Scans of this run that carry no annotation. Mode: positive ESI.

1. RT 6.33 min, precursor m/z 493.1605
strong (>30%): 95.085 187.145 288.925 327.201 371.272 437.261 447.232 449.264 450.261 451.279 467.276 491.284
medium (5-30%): 167.068 189.086 218.127 239.109 273.230 289.148 297.181 391.193 411.166 415.285 425.257 426.292 462.278 474.287 475.310 491.333

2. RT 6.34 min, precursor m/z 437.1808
strong (>30%): 167.072 435.285
medium (5-30%): 109.096 137.059 151.075 166.046 175.075 187.148 189.179 191.102 191.182 191.832 197.101 206.087 212.083 213.061 213.096 219.171 221.081 230.115 256.221 258.233 261.145 273.219 283.166 362.184 369.189 423.286

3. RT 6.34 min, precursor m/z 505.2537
strong (>30%): 231.031 461.261 463.277 487.340 488.342
medium (5-30%): 133.101 139.075 157.084 163.148 189.128 191.140 258.048 273.225 381.132 381.189 397.309 415.320 441.294 447.250 460.310 462.269 464.279 469.325 486.343 487.242 488.248 503.245 503.379

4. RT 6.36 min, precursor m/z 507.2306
strong (>30%): 487.251 487.337 505.258
medium (5-30%): 107.087 123.118 139.076 149.133 179.084 187.148 202.176 204.078 231.029 245.113 254.135 256.109 271.059 273.221 378.151 426.275 427.291 441.294 463.245 464.280 469.328 482.258 488.256 488.342 505.350

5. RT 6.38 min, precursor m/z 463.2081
strong (>30%): 277.085 461.267
medium (5-30%): 111.038 135.117 150.135 156.075 159.120 251.178 259.162 274.231 275.231 297.212 315.233 356.065 361.163 363.193 365.171 377.191 383.209 388.251 411.700 419.249 420.259 423.258 432.283 438.272 447.243 460.288

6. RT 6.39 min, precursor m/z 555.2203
strong (>30%): 465.299 509.284
medium (5-30%): 127.042 139.044 189.086 233.984 235.054 237.062 245.144 251.061 275.218 341.120 348.023 372.439 399.192 420.928 443.651 464.781 466.300 467.311 501.527 510.292 511.291 523.717 524.273 545.106 552.363 553.358

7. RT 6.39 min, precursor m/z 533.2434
strong (>30%): 149.022 469.294 470.298 515.335
medium (5-30%): 133.097 135.114 159.117 161.134 167.035 178.132 187.141 191.144 213.072 213.159 217.155 241.106 255.211 273.220 274.230 387.225 395.254 441.255 445.300 451.282 452.283 487.307 488.303 516.338

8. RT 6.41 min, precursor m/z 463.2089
strong (>30%): 277.082 461.263
medium (5-30%): 127.034 146.033 186.096 187.033 189.157 199.031 211.131 215.099 217.065 231.095 233.068 234.075 279.090 297.155 297.214 299.188 313.177 315.194 315.226 337.156 363.189 419.259 420.268 437.255 444.309 448.265

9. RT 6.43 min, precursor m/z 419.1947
strong (>30%): 147.119 186.047 192.152 225.126 229.121 250.122 274.220 278.216 293.188 338.244 347.095 357.899 366.659 377.250 379.258 398.194 417.232
medium (5-30%): 145.099 189.086 191.182 201.155 261.148 262.168 305.151 324.180 328.331 342.227 362.180

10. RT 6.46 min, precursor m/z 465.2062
strong (>30%): 463.294
medium (5-30%): 111.042 119.081 175.141 176.099 187.077 197.056 209.115 239.109 245.144 264.956 285.145 300.152 301.213 303.224 344.191 360.157 365.161 385.472 390.198 407.212 426.962 447.245 451.298 451.383 462.268 463.203 463.239

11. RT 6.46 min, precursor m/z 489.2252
strong (>30%): 471.309 472.313
medium (5-30%): 135.116 139.075 143.068 147.116 149.057 161.138 171.115 187.146 189.161 197.077 201.161 213.164 269.223 393.271 398.277 411.286 421.273 439.283 447.254 448.246 453.290 454.304 457.295 467.269 469.294 473.316

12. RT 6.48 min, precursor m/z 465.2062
strong (>30%): 463.296
medium (5-30%): 97.994 121.102 125.136 150.093 155.068 157.086 177.087 189.086 191.072 191.105 215.099 232.067 232.136 301.210 317.193 327.161 365.178 389.206 391.229 395.898 402.266 409.277 411.716 427.285 447.237 449.251 465.208

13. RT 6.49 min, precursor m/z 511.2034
strong (>30%): 137.059 147.114 258.149 273.219 276.166 410.961 441.280 441.775 442.291 452.784 461.801 462.286 462.300 467.310 468.306 469.286 479.297 483.237 493.305 495.245 508.287 508.339 509.295 509.325 511.199
medium (5-30%): 138.061 177.130 393.274

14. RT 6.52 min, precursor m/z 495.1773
strong (>30%): 137.053 147.080 151.075 205.092 208.040 213.107 225.115 241.193 315.201 327.176 339.229 343.184 395.174 396.365 413.186 435.237 437.257 441.283 444.300 451.278 453.255 453.346 465.252 476.313 479.304 487.266 493.251 493.290

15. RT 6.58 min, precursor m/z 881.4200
strong (>30%): 467.311 468.317
medium (5-30%): 425.264 437.266 463.276 465.295 469.316
weak (<5%): 438.267 465.252 466.282

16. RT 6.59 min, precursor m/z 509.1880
strong (>30%): 489.253 507.272 507.325
medium (5-30%): 131.092 149.093 157.076 175.146 227.149 233.147 255.109 257.278 258.979 268.032 313.180 325.123 409.305 434.246 437.251 438.115 438.268 447.246 461.766 465.291 466.300 469.218 479.249 486.736 506.368

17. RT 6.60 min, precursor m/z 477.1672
strong (>30%): 437.265
medium (5-30%): 203.029 379.264 397.276 415.277 416.279 438.270 448.251 475.304
weak (<5%): 107.089 128.064 143.111 151.069 163.027 166.107 176.077 179.143 187.153 189.098 201.049 258.230 259.056 274.228 322.095 439.266 443.280 447.254 474.333

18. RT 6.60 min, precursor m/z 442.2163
strong (>30%): 167.068
medium (5-30%): 137.101 145.098 149.059 149.132 151.073 153.126 168.071 171.118 175.149 177.164 178.176 181.081 191.105 205.084 219.101 256.211 257.222 273.220 275.101 275.235 313.178 407.258 421.233 423.288 427.318 439.269 440.292

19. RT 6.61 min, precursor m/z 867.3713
strong (>30%): 437.265 453.258
medium (5-30%): 438.266 454.264 455.260
weak (<5%): 257.083 419.177 425.298 428.278 433.262 434.266 437.341 439.331 445.256 447.253 449.256 450.267 454.355 460.872 466.282 472.239 529.337 541.265 569.226 756.877 805.303 864.437 865.479

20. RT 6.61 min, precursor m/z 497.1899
strong (>30%): 437.264 453.259 454.262
medium (5-30%): 165.088 167.076 169.093 169.204 175.076 185.077 330.209 333.216 334.878 355.177 424.252 426.264 438.261 439.752 443.306 452.114 453.329 455.275 456.271 468.317 472.270 483.277 490.249 494.562 495.307

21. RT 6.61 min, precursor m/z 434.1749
strong (>30%): 273.218 399.252 400.254 415.282 431.275 432.282
medium (5-30%): 109.103 135.115 161.131 165.093 166.129 175.145 187.153 193.082 193.107 215.174 217.161 259.155 274.223 379.265 380.262 381.243 394.225 397.276 398.274 401.254 416.286 431.389

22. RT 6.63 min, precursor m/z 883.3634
strong (>30%): 453.260 454.263 459.273
medium (5-30%): 273.218 425.267 441.262 442.259 455.265 460.273
weak (<5%): 257.223 274.226 405.240 423.246 426.272 461.276 471.264

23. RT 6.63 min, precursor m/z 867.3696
strong (>30%): 437.266 453.257
medium (5-30%): 135.005 173.020 379.921 407.242 425.265 435.303 438.273 454.262 455.267 462.275 471.241 503.216 654.892 761.268 767.551 835.468 863.495
weak (<5%): 121.097 247.050 291.215 399.242 409.268 443.269 465.256 535.291 709.747

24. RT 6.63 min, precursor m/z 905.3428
strong (>30%): 459.270 463.241 464.246 475.282 481.254 861.524 862.521 887.504 888.509
medium (5-30%): 176.146 191.026 350.916 425.268 447.242 448.254 454.261 461.261 465.252 465.295 467.320 477.282 479.238 479.333 485.220 493.285 525.302 588.301 903.565

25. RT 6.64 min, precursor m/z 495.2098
strong (>30%): 453.258
medium (5-30%): 454.262 455.266
weak (<5%): 437.269

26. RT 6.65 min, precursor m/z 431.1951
strong (>30%): 273.219 399.250 400.252
medium (5-30%): 95.083 109.101 119.084 135.113 145.100 149.131 159.114 163.108 165.087 165.125 175.071 175.145 189.158 199.144 217.160 255.206 274.222 275.225 353.237 363.229 381.238 382.238 401.252 415.282 429.308

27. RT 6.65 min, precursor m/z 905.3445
strong (>30%): 463.242 475.280 887.508
medium (5-30%): 201.047 298.221 425.263 447.251 448.248 449.259 453.254 459.270 460.271 461.231 464.249 465.260 476.278 477.262 477.292 479.232 481.254 482.255 485.223 861.523 862.522 863.524 888.512 890.517 903.553

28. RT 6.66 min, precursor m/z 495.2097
strong (>30%): 453.260
medium (5-30%): 257.220 454.261 455.264 463.275 471.340 493.282
weak (<5%): 137.092 151.037 153.049 159.117 173.132 183.063 189.132 210.997 221.084 229.012 268.087 273.213 291.089 327.218 341.703 357.244 369.127 439.318 470.765 475.282 492.308

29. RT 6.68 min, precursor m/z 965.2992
strong (>30%): 463.242 464.245 525.223 886.494 887.495
medium (5-30%): 189.013 201.048 297.220 383.209 453.256 475.264 476.281 479.287 481.249 509.280 511.307 511.337 526.233 527.222 535.330 541.241 612.263 648.400 715.929 885.492 893.934 928.518 963.357

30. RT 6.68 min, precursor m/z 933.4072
strong (>30%): 481.288 482.294
medium (5-30%): 273.220 425.259 475.276 476.276 483.294
weak (<5%): 173.017 202.169 309.335 463.249 465.285 474.897 479.279 483.360 484.311

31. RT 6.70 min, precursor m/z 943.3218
strong (>30%): 441.262
medium (5-30%): 169.048 273.220 423.251 442.265 443.266 503.242
weak (<5%): 255.208 274.223 504.249

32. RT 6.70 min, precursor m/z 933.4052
strong (>30%): 481.287 482.292 483.302
medium (5-30%): 135.114 188.146 201.147 205.123 226.957 275.238 297.147 356.260 371.165 434.304 447.251 447.283 463.237 463.267 475.279 479.280 480.291 497.265 508.277 509.284 525.287 526.525 817.967 883.473 891.546

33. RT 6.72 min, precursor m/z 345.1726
strong (>30%): 343.222
medium (5-30%): 144.032 145.087 163.149 177.125 189.083 217.117 230.137 240.178 240.237 255.176 263.236 268.710 269.180 281.221 286.305 287.192 293.185 298.238 303.121 303.245 322.402 326.280 327.195 327.248 343.063 343.144 343.176

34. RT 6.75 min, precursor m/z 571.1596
strong (>30%): 119.085 151.079 173.080 177.013 178.129 188.044 202.164 226.942 232.030 250.994 261.099 292.915 316.233 328.226 345.249 348.817 349.018 389.231 417.818 471.288 474.659 481.844 525.218 526.214 526.265 532.326 569.299 569.387

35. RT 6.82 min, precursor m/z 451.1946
strong (>30%): 448.264 449.264
medium (5-30%): 135.119 137.054 149.131 161.137 179.071 182.073 190.162 197.895 225.072 269.156 273.216 278.126 293.154 317.217 326.908 347.280 385.277 387.028 389.310 391.106 392.106 401.181 414.283 435.288 444.275 448.753

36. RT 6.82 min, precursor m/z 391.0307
strong (>30%): 128.059 131.092 137.068 149.020 151.072 160.060 163.011 163.077 167.037 191.105 191.173 202.093 207.048 222.115 223.062 225.028 225.093 231.143 240.147 249.110 257.227 259.174 261.013 313.282 313.884 375.331 388.242 389.141

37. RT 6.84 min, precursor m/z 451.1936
strong (>30%): 112.048 123.045 141.050 149.027 149.054 151.077 175.070 179.071 180.092 182.087 189.088 219.092 230.194 301.270 311.201 320.190 321.188 391.098 392.232 394.288 407.261 409.264 409.308 411.287 413.273 421.261 448.256 449.267

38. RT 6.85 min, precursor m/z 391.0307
strong (>30%): 113.129 119.087 149.136 151.069 156.090 161.139 165.050 175.146 177.090 178.132 187.074 196.016 201.082 201.164 203.110 204.183 215.174 218.194 243.126 283.190 296.176 297.251 345.170 349.137 349.178 359.191 372.242 389.176

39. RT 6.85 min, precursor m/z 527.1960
strong (>30%): 447.259 483.225 485.216 503.239 509.322 525.315
medium (5-30%): 151.074 175.152 189.091 191.116 223.127 236.030 265.037 319.134 341.163 400.034 409.296 436.329 440.299 450.271 463.322 465.298 478.286 481.245 484.222 486.233 502.268 524.320

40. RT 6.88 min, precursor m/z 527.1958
strong (>30%): 119.093 133.038 151.073 183.087 189.159 205.120 211.058 218.994 223.128 247.169 251.152 257.230 295.085 305.201 381.019 403.184 437.248 454.728 460.273 467.239 469.277 478.247 479.258 484.249 494.279 506.318 508.326 525.291

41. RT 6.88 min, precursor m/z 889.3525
strong (>30%): 447.245 448.253 463.245 464.244
medium (5-30%): 130.985 151.077 173.020 175.036 203.184 241.187 273.218 274.227 378.220 401.240 407.246 426.274 449.260 465.255 509.322 510.346 528.270 548.860 592.894 611.350 643.141 730.130 885.520 887.012

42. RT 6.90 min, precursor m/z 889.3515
strong (>30%): 447.247 448.255 463.243 464.249
medium (5-30%): 138.995 153.055 257.227 273.219 274.221 347.929 372.100 401.242 408.266 413.261 419.183 425.268 426.264 427.277 445.239 449.262 460.269 462.282 465.241 465.301 470.256 495.268 525.306 887.533

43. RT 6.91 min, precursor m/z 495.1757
strong (>30%): 151.074 165.088 273.222 452.281 453.253 493.292
medium (5-30%): 122.105 133.096 137.059 179.071 186.835 215.175 216.148 221.040 223.059 225.004 225.119 226.952 354.167 369.950 424.253 425.257 425.283 429.288 463.220 464.257 480.292 482.757

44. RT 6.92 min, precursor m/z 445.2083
strong (>30%): 159.115 385.267 427.282 428.281
medium (5-30%): 135.077 135.115 139.037 139.072 153.057 153.090 154.095 161.134 171.064 179.105 187.147 213.171 269.222 273.221 275.243 293.222 307.170 311.232 335.228 367.264 377.242 386.271 395.260 396.262

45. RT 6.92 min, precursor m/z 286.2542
strong (>30%): 111.116 241.027 284.286 284.328
medium (5-30%): 115.934 133.082 151.074 177.021 215.175 220.927 223.208 224.112 224.938 225.031 227.023 229.199 239.112 244.092 247.101 251.139 254.195 256.115 257.246 258.230 260.133 267.925 268.301 284.192

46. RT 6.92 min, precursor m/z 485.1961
strong (>30%): 121.098 152.069 159.115 173.094 174.021 175.060 178.114 178.135 183.029 185.080 188.152 191.072 199.143 201.157 211.063 225.074 229.211 247.079 257.233 267.124 273.219 274.230 312.089 407.297 437.271 441.294 447.251 483.262

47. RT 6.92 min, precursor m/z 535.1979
strong (>30%): 495.268
medium (5-30%): 161.024 221.047 261.072 273.230 381.276 467.271 468.277 491.270 493.286 496.274 497.277 513.272
weak (<5%): 142.061 180.004 262.117 317.147 336.175 450.267 465.141 466.287 470.304 493.229 510.149 514.279 518.253 518.307 535.199

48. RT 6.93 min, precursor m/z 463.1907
strong (>30%): 135.077 177.127 185.077 202.096 217.126 219.168 226.095 245.150 260.749 267.196 271.123 284.994 305.255 311.225 313.208 313.278 316.169 332.650 339.226 340.238 413.205 415.179 430.319 447.258 454.279 460.244 461.265 461.316

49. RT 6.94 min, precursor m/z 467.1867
strong (>30%): 151.071 177.164 465.297
medium (5-30%): 133.099 175.144 176.070 179.086 189.165 191.075 191.144 201.160 219.130 225.073 231.110 243.145 279.136 279.226 312.068 354.108 373.288 387.256 389.169 389.260 405.273 406.283 451.273 464.108 464.283

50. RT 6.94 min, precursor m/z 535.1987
strong (>30%): 495.270 496.272
medium (5-30%): 152.069 161.016 163.077 175.147 190.026 213.052 213.073 216.034 221.042 222.053 250.107 281.051 297.216 299.229 313.222 313.314 463.250 466.296 467.279 473.266 478.252 487.292 492.280 506.333 513.277 533.321

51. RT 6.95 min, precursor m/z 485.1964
strong (>30%): 91.051 121.099 127.053 129.094 133.100 172.098 173.128 179.068 183.028 187.148 191.071 193.080 197.058 205.120 210.988 211.058 219.138 221.091 238.101 239.085 251.091 279.122 345.171 347.281 437.270 447.249 483.257 483.299

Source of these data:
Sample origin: Cyanobacteria
MS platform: maXis
Preparation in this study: Cyanobacterial extracts fractionated in 96-well plates, analyzed by LC-ESI-qToF MS/MS on a maXis instrument.
Sample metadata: method: LC-ESI-qToF MS/MS, maXis
Dataset: Cyanobacteria
Accession: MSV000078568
